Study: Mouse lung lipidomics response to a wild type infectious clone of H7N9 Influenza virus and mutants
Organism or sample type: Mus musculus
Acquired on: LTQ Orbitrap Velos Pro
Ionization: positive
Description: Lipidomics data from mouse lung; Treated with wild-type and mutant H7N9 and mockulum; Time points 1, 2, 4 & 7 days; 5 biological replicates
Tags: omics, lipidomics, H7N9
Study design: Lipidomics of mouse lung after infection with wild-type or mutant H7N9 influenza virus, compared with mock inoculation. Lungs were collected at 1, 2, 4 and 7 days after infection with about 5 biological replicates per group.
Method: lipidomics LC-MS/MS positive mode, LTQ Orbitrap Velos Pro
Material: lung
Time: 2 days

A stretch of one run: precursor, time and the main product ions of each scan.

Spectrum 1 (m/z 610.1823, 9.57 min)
149.044 (15), 221.083 (26), 239.094 (11), 266.998 (5), 281.050 (14), 285.008 (29), 299.061 (18), 344.975 (4), 355.068 (100), 400.983 (11), 415.036 (9), 418.994 (6)

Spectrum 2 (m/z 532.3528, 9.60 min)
319.108 (4), 375.171 (100), 431.233 (80), 487.295 (27), 532.352 (5)

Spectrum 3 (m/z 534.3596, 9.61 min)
114.073 (3), 255.716 (3), 300.907 (4), 326.774 (4), 335.078 (3), 347.923 (4), 375.170 (18), 376.174 (77), 377.177 (98), 431.226 (6), 432.237 (41), 433.239 (100), 463.453 (3), 474.869 (19), 488.294 (4), 489.301 (45), 492.882 (5), 534.359 (9)

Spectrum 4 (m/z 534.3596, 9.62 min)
431.244 (3), 432.267 (16), 433.272 (21), 487.423 (6), 488.374 (58), 489.314 (100), 489.976 (6)

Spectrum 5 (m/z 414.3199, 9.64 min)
95.120 (10), 97.117 (9), 109.079 (15), 111.125 (15), 123.165 (8), 137.096 (20), 144.955 (38), 193.128 (31), 211.146 (100), 217.226 (23), 235.186 (11), 253.179 (10), 326.961 (15), 333.198 (17), 337.180 (16), 351.215 (63), 354.222 (8), 355.221 (74), 369.229 (52), 396.134 (29), 397.186 (49), 397.826 (9)

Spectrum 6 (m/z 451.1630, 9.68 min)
212.968 (4), 268.285 (6), 313.359 (3), 314.315 (5), 331.201 (5), 387.105 (37), 395.083 (100), 405.206 (5), 406.209 (10), 415.269 (4), 433.256 (48), 434.176 (4)

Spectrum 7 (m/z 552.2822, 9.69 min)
331.128 (7), 377.090 (4), 387.191 (17), 395.100 (38), 433.151 (13), 451.162 (100)

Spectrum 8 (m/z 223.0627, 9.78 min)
177.008 (13), 205.065 (11), 206.981 (100), 208.983 (4)

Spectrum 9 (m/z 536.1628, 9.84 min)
147.065 (3), 149.044 (48), 167.055 (9), 221.083 (13), 223.062 (11), 239.093 (5), 281.050 (71), 299.061 (100), 326.964 (5), 341.016 (9), 344.974 (14), 359.027 (17), 377.179 (5), 378.179 (5), 415.035 (59), 433.238 (6), 434.242 (11), 435.245 (7), 490.304 (8), 491.307 (4), 503.106 (7)

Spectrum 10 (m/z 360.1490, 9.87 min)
127.005 (89), 136.088 (87), 158.940 (80), 225.074 (92), 296.969 (91), 300.854 (100)

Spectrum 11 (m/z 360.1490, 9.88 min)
139.066 (6), 157.114 (7), 169.164 (10), 181.147 (10), 230.193 (7), 255.295 (9), 268.018 (6), 269.129 (13), 271.204 (15), 279.199 (9), 281.173 (7), 283.295 (11), 294.165 (6), 297.255 (59), 300.120 (30), 301.285 (12), 312.013 (7), 314.139 (8), 315.170 (100), 325.195 (8), 342.164 (89), 343.245 (62)

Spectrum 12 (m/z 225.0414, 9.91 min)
105.111 (5), 109.139 (11), 113.115 (5), 123.116 (8), 137.118 (4), 141.152 (6), 151.068 (11), 167.206 (4), 169.157 (3), 183.120 (27), 189.208 (24), 193.250 (5), 197.196 (5), 207.181 (100), 208.119 (11), 209.060 (69), 210.964 (5)

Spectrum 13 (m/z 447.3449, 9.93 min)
85.110 (14), 99.095 (16), 141.041 (62), 167.030 (10), 193.110 (5), 289.047 (100), 307.122 (35), 311.337 (40), 349.289 (4), 353.304 (4), 355.331 (7), 367.258 (4), 384.376 (5), 389.219 (6), 391.290 (40), 401.313 (9), 402.413 (11), 425.136 (6), 429.384 (25), 430.281 (9), 431.098 (81), 432.097 (4)

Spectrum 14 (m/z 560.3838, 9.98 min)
179.104 (13), 225.257 (11), 266.265 (12), 299.101 (11), 370.122 (16), 397.477 (11), 431.209 (17), 441.869 (12), 443.456 (15), 479.372 (32), 487.214 (100), 488.499 (29), 497.310 (34), 502.092 (17), 504.274 (44), 513.375 (15), 515.420 (39), 516.449 (18), 522.253 (27), 525.240 (28), 542.494 (27), 543.360 (56)

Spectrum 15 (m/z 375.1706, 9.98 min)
263.046 (49), 319.108 (100), 375.171 (52)

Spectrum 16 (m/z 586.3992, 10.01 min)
213.215 (3), 375.330 (4), 431.204 (19), 477.519 (4), 487.347 (100), 488.403 (4), 491.164 (3), 505.398 (6), 512.375 (4), 523.421 (19), 526.289 (17), 527.550 (4), 528.487 (6), 540.658 (4), 541.503 (6), 542.571 (4), 544.255 (6), 545.361 (11), 567.513 (3), 568.366 (26), 569.404 (31)

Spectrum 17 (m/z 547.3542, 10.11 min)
207.982 (5), 362.301 (16), 405.385 (8), 422.412 (5), 441.252 (5), 442.328 (13), 449.379 (5), 455.234 (5), 460.355 (10), 462.309 (4), 487.223 (33), 488.334 (12), 489.444 (7), 491.268 (9), 501.681 (10), 502.291 (86), 502.894 (7), 511.294 (3), 529.304 (56), 530.371 (100), 538.517 (4)

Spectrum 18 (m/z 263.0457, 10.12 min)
121.076 (5), 123.159 (6), 135.093 (13), 159.166 (9), 164.010 (5), 165.155 (10), 171.041 (6), 175.107 (11), 179.167 (6), 199.098 (7), 203.073 (6), 205.037 (20), 207.060 (12), 208.187 (4), 217.119 (5), 219.130 (15), 220.066 (11), 221.278 (4), 235.212 (9), 244.236 (18), 245.183 (100), 246.227 (14)

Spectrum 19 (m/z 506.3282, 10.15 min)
98.983 (3), 155.009 (17), 265.251 (7), 365.348 (4), 375.170 (10), 376.174 (44), 377.176 (67), 432.236 (31), 433.239 (100), 489.301 (61)

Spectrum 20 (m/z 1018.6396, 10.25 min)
293.120 (8), 376.286 (9), 478.096 (8), 503.296 (7), 510.398 (6), 531.437 (100), 532.299 (62), 533.115 (10), 579.438 (7), 630.581 (17), 832.408 (15), 883.330 (10), 897.039 (24), 903.402 (7), 913.364 (7), 931.789 (13), 937.322 (14), 948.034 (11), 956.202 (16), 974.178 (12), 1000.502 (13), 1001.320 (45)

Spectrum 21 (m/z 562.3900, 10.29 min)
313.222 (3), 430.525 (4), 431.310 (4), 433.354 (4), 449.187 (7), 464.706 (3), 475.271 (14), 486.453 (5), 487.277 (100), 488.151 (7), 489.459 (5), 499.328 (6), 502.230 (8), 503.321 (4), 504.421 (4), 517.377 (36), 532.397 (3), 544.190 (18), 545.383 (89), 553.751 (4)

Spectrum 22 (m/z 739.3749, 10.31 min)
354.182 (19), 360.431 (17), 516.034 (23), 531.395 (27), 545.381 (27), 548.744 (20), 554.578 (18), 563.820 (24), 579.336 (19), 583.535 (20), 609.524 (26), 634.633 (24), 641.506 (81), 652.558 (18), 654.204 (25), 664.446 (28), 679.398 (39), 680.604 (20), 695.719 (17), 703.137 (18), 721.368 (73), 722.298 (100)

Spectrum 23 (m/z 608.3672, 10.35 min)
267.291 (14), 268.164 (12), 364.302 (8), 423.386 (13), 429.172 (8), 447.954 (9), 463.441 (9), 465.506 (11), 478.385 (11), 503.146 (15), 507.308 (14), 509.373 (9), 510.468 (34), 535.221 (8), 548.035 (13), 549.090 (12), 550.310 (27), 552.204 (26), 563.363 (20), 590.244 (43), 591.370 (100), 592.002 (8)

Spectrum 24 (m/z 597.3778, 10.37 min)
277.205 (14), 406.358 (14), 412.469 (21), 424.380 (12), 450.270 (19), 491.499 (12), 498.244 (13), 499.403 (13), 509.299 (17), 510.531 (11), 518.535 (22), 523.105 (28), 531.350 (12), 534.396 (20), 536.938 (12), 541.259 (17), 552.484 (28), 553.302 (14), 561.149 (20), 579.340 (100), 580.240 (19), 588.143 (20)

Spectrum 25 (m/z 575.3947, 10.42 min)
319.197 (7), 357.197 (8), 390.379 (11), 404.233 (7), 432.284 (9), 444.076 (6), 477.404 (20), 483.425 (6), 487.412 (26), 488.247 (100), 490.405 (49), 501.430 (8), 503.513 (5), 512.380 (7), 517.428 (14), 529.538 (13), 530.363 (85), 531.826 (7), 533.430 (19), 540.505 (6), 557.352 (27), 558.415 (34)

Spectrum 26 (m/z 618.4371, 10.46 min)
132.005 (53), 413.310 (6), 447.235 (9), 487.305 (7), 497.501 (11), 519.594 (6), 520.296 (8), 533.238 (8), 537.453 (7), 544.284 (8), 545.428 (13), 546.436 (19), 555.432 (17), 558.575 (14), 559.459 (14), 560.391 (68), 562.255 (13), 573.362 (100), 574.246 (5), 582.132 (14), 600.317 (39), 601.404 (29)

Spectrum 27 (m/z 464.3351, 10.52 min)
121.094 (6), 133.046 (5), 135.073 (5), 145.058 (7), 159.038 (8), 163.059 (5), 173.089 (5), 201.103 (5), 217.132 (9), 231.219 (5), 243.222 (23), 267.205 (5), 285.275 (5), 297.087 (9), 298.129 (16), 303.266 (6), 387.345 (6), 408.209 (100), 409.245 (6), 419.280 (25), 446.249 (16), 447.120 (62)

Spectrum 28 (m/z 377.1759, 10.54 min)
263.045 (4), 264.049 (13), 265.051 (16), 319.108 (4), 320.111 (32), 321.114 (80), 377.177 (100)

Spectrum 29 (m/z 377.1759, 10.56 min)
265.001 (4), 319.125 (10), 320.067 (46), 321.068 (100), 359.263 (11)

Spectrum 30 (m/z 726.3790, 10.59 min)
397.097 (17), 457.138 (27), 541.455 (43), 556.278 (16), 596.569 (22), 614.400 (17), 628.576 (80), 641.208 (24), 644.441 (13), 645.596 (45), 659.068 (18), 661.107 (24), 664.699 (100), 681.074 (30), 682.297 (39), 688.130 (60), 689.375 (14), 690.329 (29), 691.540 (14), 708.581 (40), 709.551 (24), 724.611 (41)

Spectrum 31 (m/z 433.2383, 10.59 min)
98.984 (100), 149.021 (4), 208.952 (17), 210.949 (22), 313.273 (3), 320.111 (5), 320.916 (4), 321.111 (9), 376.174 (8), 377.090 (4), 377.177 (27)

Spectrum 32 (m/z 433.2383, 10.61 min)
127.099 (4), 141.113 (4), 275.182 (10), 289.149 (6), 313.329 (4), 320.942 (33), 321.919 (3), 322.852 (20), 375.384 (4), 376.134 (30), 377.146 (100), 388.133 (5), 414.718 (6), 415.372 (8), 416.282 (8)

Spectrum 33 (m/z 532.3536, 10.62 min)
319.109 (4), 375.171 (100), 431.233 (79), 487.295 (28), 532.352 (5)

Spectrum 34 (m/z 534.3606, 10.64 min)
195.002 (6), 288.909 (8), 304.901 (4), 317.913 (4), 320.112 (5), 322.907 (5), 340.292 (6), 347.921 (9), 375.170 (26), 376.173 (89), 377.177 (96), 415.856 (6), 417.345 (4), 431.222 (6), 432.235 (46), 433.239 (100), 445.851 (4), 474.869 (27), 488.303 (4), 489.301 (48), 492.878 (6), 534.356 (8)

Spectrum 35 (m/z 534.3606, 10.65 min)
432.241 (16), 433.252 (21), 487.463 (4), 488.355 (43), 489.299 (100), 489.999 (5)

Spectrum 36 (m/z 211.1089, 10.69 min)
95.079 (5), 99.027 (23), 109.093 (12), 123.162 (10), 129.074 (4), 135.099 (3), 137.057 (5), 147.126 (8), 151.137 (23), 155.094 (53), 165.167 (35), 168.986 (7), 170.066 (3), 175.146 (11), 183.149 (18), 193.168 (100), 194.143 (4)

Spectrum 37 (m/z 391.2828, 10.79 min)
113.121 (33), 148.919 (97), 166.977 (24), 260.307 (5), 261.094 (19), 279.085 (100), 346.255 (3), 373.303 (9), 374.174 (4)

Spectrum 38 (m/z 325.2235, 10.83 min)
95.085 (29), 105.033 (100), 139.136 (16), 211.142 (16), 307.265 (36)

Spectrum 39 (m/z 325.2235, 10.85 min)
155.114 (3), 171.152 (5), 189.057 (6), 191.106 (3), 211.108 (3), 223.079 (3), 225.985 (3), 233.086 (5), 237.238 (6), 251.230 (4), 259.154 (3), 261.326 (5), 265.100 (16), 267.204 (9), 268.297 (5), 279.212 (11), 280.095 (17), 289.232 (18), 290.155 (5), 297.168 (3), 307.157 (100), 308.256 (8)

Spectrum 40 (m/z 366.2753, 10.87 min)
100.086 (100), 267.136 (85), 321.156 (9), 348.233 (13), 349.364 (10)

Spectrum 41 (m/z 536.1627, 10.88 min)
147.065 (4), 149.044 (54), 167.055 (13), 221.083 (13), 223.062 (10), 225.042 (3), 239.094 (5), 281.050 (74), 299.061 (100), 326.965 (6), 341.017 (9), 344.975 (21), 359.027 (17), 415.035 (50), 503.104 (3)

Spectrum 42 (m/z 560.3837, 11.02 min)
217.166 (9), 222.016 (17), 283.102 (15), 383.305 (7), 388.315 (13), 400.335 (8), 414.362 (10), 424.192 (9), 450.326 (9), 462.416 (12), 473.258 (7), 479.396 (10), 485.130 (9), 497.139 (11), 500.196 (8), 501.211 (13), 515.207 (58), 517.221 (7), 525.450 (9), 542.390 (100), 543.419 (62), 552.014 (14)

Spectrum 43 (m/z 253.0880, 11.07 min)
125.019 (3), 133.098 (4), 151.130 (3), 165.105 (5), 169.178 (5), 193.094 (7), 195.102 (28), 197.126 (8), 207.198 (12), 211.068 (40), 217.164 (22), 225.116 (5), 235.068 (100)

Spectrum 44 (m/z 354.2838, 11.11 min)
103.064 (100), 175.084 (86), 267.063 (9), 309.222 (7), 336.258 (11), 337.243 (40)

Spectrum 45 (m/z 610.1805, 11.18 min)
149.044 (18), 167.055 (3), 221.083 (27), 239.094 (13), 266.998 (5), 281.050 (15), 285.008 (28), 299.060 (19), 344.975 (5), 355.068 (100), 400.982 (12), 415.035 (10), 418.994 (7)

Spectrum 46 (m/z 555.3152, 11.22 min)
177.028 (12), 198.973 (17), 233.090 (47), 289.153 (100), 463.217 (18)

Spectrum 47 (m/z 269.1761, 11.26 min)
109.143 (5), 123.150 (8), 127.131 (8), 137.183 (3), 155.037 (6), 157.063 (8), 212.265 (11), 213.085 (33), 215.274 (3), 223.210 (5), 233.216 (29), 251.214 (100)

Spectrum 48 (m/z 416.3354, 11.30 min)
144.047 (3), 144.970 (46), 219.136 (13), 237.171 (34), 255.129 (23), 269.209 (7), 283.154 (12), 339.240 (69), 353.160 (18), 357.241 (100), 358.277 (3), 371.328 (21), 398.155 (10), 399.294 (7)

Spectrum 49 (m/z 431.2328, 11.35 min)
98.984 (100), 149.044 (5), 208.952 (29), 210.949 (15), 311.295 (3), 319.108 (18), 320.918 (5), 343.014 (3), 361.024 (12), 375.171 (48)

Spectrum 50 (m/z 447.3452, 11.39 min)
85.108 (9), 99.131 (9), 141.062 (57), 148.937 (6), 167.041 (5), 289.002 (100), 307.206 (27), 349.259 (3), 350.218 (4), 361.715 (4), 373.219 (4), 384.209 (3), 387.171 (10), 391.187 (11), 402.346 (8), 405.200 (7), 406.822 (4), 411.229 (5), 429.235 (22), 430.209 (12), 431.095 (49)

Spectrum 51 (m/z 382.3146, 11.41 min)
103.030 (100), 114.961 (3), 175.016 (56), 231.180 (3), 284.266 (7), 299.198 (4), 309.187 (5), 319.124 (6), 322.217 (4), 323.326 (4), 336.322 (8), 337.226 (36), 339.105 (6), 350.226 (4), 364.214 (33), 365.271 (16)

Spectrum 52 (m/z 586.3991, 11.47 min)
279.076 (7), 386.229 (7), 387.142 (13), 423.008 (8), 456.453 (8), 481.227 (14), 487.434 (55), 501.042 (11), 505.424 (19), 507.517 (10), 511.117 (7), 512.326 (10), 523.424 (33), 526.208 (7), 527.188 (9), 541.441 (21), 543.090 (10), 550.329 (10), 551.284 (17), 568.353 (35), 569.334 (100), 577.371 (7)

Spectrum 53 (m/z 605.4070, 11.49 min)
542.361 (4), 546.358 (16), 547.341 (100), 560.363 (19), 587.368 (5), 588.425 (3)

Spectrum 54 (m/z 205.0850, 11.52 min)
107.129 (4), 109.067 (4), 121.137 (8), 145.060 (20), 146.898 (20), 149.186 (40), 160.069 (7), 161.014 (6), 163.091 (24), 163.997 (100), 177.156 (11), 187.192 (16), 188.074 (26)

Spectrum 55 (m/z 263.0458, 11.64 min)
95.063 (5), 119.100 (3), 137.115 (8), 147.106 (5), 149.067 (6), 151.043 (9), 163.031 (5), 165.055 (7), 167.138 (4), 177.108 (4), 185.132 (8), 189.134 (18), 198.858 (3), 201.098 (6), 205.082 (11), 207.144 (10), 227.056 (12), 235.290 (10), 244.049 (4), 245.138 (100), 245.957 (9)

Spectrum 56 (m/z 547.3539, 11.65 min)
106.049 (18), 133.085 (76), 165.090 (27), 177.112 (33), 187.927 (17), 207.997 (39), 248.206 (20), 292.234 (29), 326.137 (15), 327.181 (19), 340.292 (31), 442.234 (23), 460.249 (100)

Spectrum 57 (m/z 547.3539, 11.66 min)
362.290 (5), 442.410 (6), 460.341 (7), 475.160 (3), 484.384 (3), 487.397 (15), 488.320 (6), 489.344 (3), 502.393 (23), 529.381 (28), 530.377 (100), 538.482 (13)

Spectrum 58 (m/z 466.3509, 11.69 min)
109.125 (5), 123.074 (5), 135.075 (4), 145.021 (5), 149.112 (5), 161.119 (4), 203.098 (4), 213.098 (5), 223.053 (4), 245.151 (19), 263.194 (4), 269.257 (5), 305.149 (8), 389.237 (8), 403.271 (17), 407.299 (16), 408.227 (7), 410.205 (4), 421.277 (61), 448.159 (23), 449.189 (17), 466.348 (100)

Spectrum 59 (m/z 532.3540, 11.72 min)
319.108 (4), 375.171 (100), 431.233 (81), 487.295 (30), 532.353 (6)

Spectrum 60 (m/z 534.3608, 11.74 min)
195.001 (9), 288.908 (15), 300.909 (9), 304.906 (6), 306.916 (9), 317.909 (6), 322.913 (12), 333.888 (5), 347.921 (12), 359.119 (5), 375.166 (20), 376.174 (79), 377.176 (96), 415.854 (11), 432.236 (38), 433.238 (100), 433.869 (5), 474.869 (58), 488.300 (8), 489.301 (38), 492.879 (20), 534.362 (5)
